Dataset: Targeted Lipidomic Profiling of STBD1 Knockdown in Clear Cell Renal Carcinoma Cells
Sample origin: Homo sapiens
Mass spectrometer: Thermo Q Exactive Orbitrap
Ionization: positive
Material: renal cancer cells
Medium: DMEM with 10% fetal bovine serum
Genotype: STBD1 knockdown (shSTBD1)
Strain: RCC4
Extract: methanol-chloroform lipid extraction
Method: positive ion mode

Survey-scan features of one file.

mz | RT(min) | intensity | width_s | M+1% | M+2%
1000.8328 | 16.10 | 4.6e5 | 8 | 72 | -
974.8172 | 16.10 | 4.1e5 | 15 | 83 | -
787.6790 | 16.10 | 3.4e5 | 6 | - | -
1005.7886 | 16.10 | 1.5e5 | 8 | 72 | -
1502.0059 | 16.10 | 1.4e5 | 13 | 89 | 56
963.8195 | 16.10 | 1.3e5 | 8 | - | -
969.7313 | 16.10 | 1.3e5 | 8 | 57 | -
1523.9879 | 16.10 | 7.9e4 | 13 | 96 | 95
563.5039 | 16.10 | 7.7e4 | 13 | - | -
1498.9784 | 16.10 | 7.4e4 | 10 | - | -
1031.8047 | 16.10 | 6.6e4 | 10 | 95 | -
341.2323 | 16.10 | 5.0e4 | 72 | - | -
485.4679 | 16.10 | 4.7e4 | 26 | - | -
209.1534 | 16.10 | 4.5e4 | 37 | - | -
1053.8662 | 16.10 | 4.2e4 | 6 | - | -
392.2877 | 16.10 | 3.9e4 | 54 | - | -
377.3260 | 16.10 | 3.5e4 | 10 | - | -
265.0032 | 16.10 | 3.5e4 | 11 | - | -
1449.9743 | 16.13 | 1.1e5 | 13 | 80 | -
496.4211 | 16.13 | 8.1e4 | 102 | - | -
941.7574 | 16.13 | 7.9e4 | 13 | - | -
556.4426 | 16.13 | 7.6e4 | 173 | - | -
355.2841 | 16.13 | 7.4e4 | 329 | - | -
629.5508 | 16.13 | 6.9e4 | 10 | - | -
1501.0828 | 16.13 | 6.0e4 | 10 | - | -
439.3822 | 16.13 | 4.3e4 | 52 | - | -
702.5377 | 16.13 | 3.9e4 | 13 | - | -
865.7258 | 16.16 | 6.4e5 | 7 | 56 | -
453.2292 | 16.16 | 5.8e5 | 192 | - | -
902.8178 | 16.16 | 1.1e5 | 16 | - | -
962.7666 | 16.16 | 6.6e4 | 7 | - | -
600.4688 | 16.16 | 6.5e4 | 125 | - | -
493.5196 | 16.16 | 6.4e4 | 10 | - | -
283.2630 | 16.16 | 4.9e4 | 44 | - | -
328.2563 | 16.16 | 4.3e4 | 34 | - | -
280.2349 | 16.16 | 4.1e4 | 11 | - | -
891.7417 | 16.18 | 3.2e5 | 6 | - | -
979.7724 | 16.18 | 1.8e5 | 18 | 69 | -
554.5876 | 16.18 | 8.6e4 | 77 | - | -
811.7860 | 16.18 | 5.8e4 | 15 | - | -
408.3685 | 16.18 | 4.3e4 | 42 | - | -
285.2058 | 16.18 | 4.1e4 | 32 | - | -
471.4524 | 16.18 | 3.9e4 | 13 | - | -
886.7864 | 16.21 | 6.9e5 | 9 | 57 | -
966.8494 | 16.21 | 3.2e5 | 6 | 63 | -
1008.8954 | 16.21 | 3.1e5 | 5 | - | -
981.7878 | 16.21 | 2.5e5 | 9 | - | -
994.8793 | 16.21 | 1.9e5 | 6 | 62 | -
982.8791 | 16.21 | 1.9e5 | 8 | - | -
919.7163 | 16.21 | 1.8e5 | 11 | 74 | -
971.7463 | 16.21 | 1.5e5 | 5 | - | -
894.7098 | 16.24 | 2.0e5 | 9 | - | -
237.1846 | 16.24 | 6.0e4 | 43 | - | -
833.7469 | 16.26 | 9.7e5 | 5 | - | -
976.8329 | 16.26 | 7.6e5 | 17 | 75 | -
855.8120 | 16.26 | 7.4e5 | 5 | - | -
827.7830 | 16.26 | 3.7e5 | 6 | - | -
299.2577 | 16.26 | 3.6e5 | 6 | - | -
1003.8513 | 16.26 | 3.0e5 | 6 | - | -
438.3791 | 16.26 | 2.6e5 | 84 | - | -
290.2685 | 16.26 | 2.2e5 | 14 | - | -
339.2891 | 16.26 | 2.1e5 | 13 | - | -
250.9875 | 16.26 | 2.1e5 | 28 | - | -
270.2143 | 16.26 | 1.6e5 | 11 | - | -
468.3899 | 16.26 | 1.5e5 | 25 | - | -
892.8300 | 16.29 | 8.7e5 | 6 | 46 | -
1640.4766 | 16.29 | 8.3e5 | 6 | - | -
906.8474 | 16.29 | 6.6e5 | 8 | 58 | -
932.8636 | 16.29 | 5.0e5 | 9 | - | -
865.8047 | 16.29 | 4.5e5 | 8 | - | -
1665.4882 | 16.29 | 4.2e5 | 6 | 119 | 74
843.6847 | 16.29 | 3.2e5 | 8 | 71 | -
1076.9408 | 16.29 | 2.2e5 | 8 | - | -
1099.9283 | 16.29 | 2.1e5 | 14 | - | -
283.1899 | 16.29 | 1.8e5 | 11 | - | -
512.4161 | 16.29 | 1.7e5 | 32 | - | -
540.4473 | 16.29 | 1.4e5 | 29 | - | -
311.2213 | 16.29 | 9.9e4 | 14 | - | -
575.5035 | 16.31 | 8.4e5 | 8 | 54 | -
918.8465 | 16.31 | 5.7e5 | 11 | 67 | -
869.7002 | 16.31 | 5.4e5 | 8 | - | -
912.8012 | 16.31 | 5.1e5 | 14 | 58 | -
891.8201 | 16.31 | 5.0e5 | 8 | - | -
606.5540 | 16.31 | 2.7e5 | 11 | - | -
251.2005 | 16.31 | 2.6e5 | 210 | - | -
256.2631 | 16.31 | 1.3e5 | 16 | - | -
267.1953 | 16.31 | 9.6e4 | 74 | - | -
277.2159 | 16.31 | 7.2e4 | 32 | - | -
916.8341 | 16.34 | 6.3e5 | 6 | 60 | -
958.8795 | 16.34 | 5.5e5 | 8 | 66 | -
601.5192 | 16.34 | 5.0e5 | 9 | - | -
895.7153 | 16.34 | 4.5e5 | 8 | 49 | -
944.8634 | 16.34 | 3.9e5 | 12 | 55 | -
964.8320 | 16.34 | 3.3e5 | 6 | 82 | -
1434.0444 | 16.34 | 3.0e5 | 5 | - | -
500.2772 | 16.34 | 3.0e5 | 6 | - | -
1460.0558 | 16.34 | 2.0e5 | 6 | - | -
742.6496 | 16.34 | 1.7e5 | 6 | - | -
1456.0241 | 16.34 | 1.6e5 | 10 | 79 | -
295.2267 | 16.34 | 1.1e5 | 51 | - | -
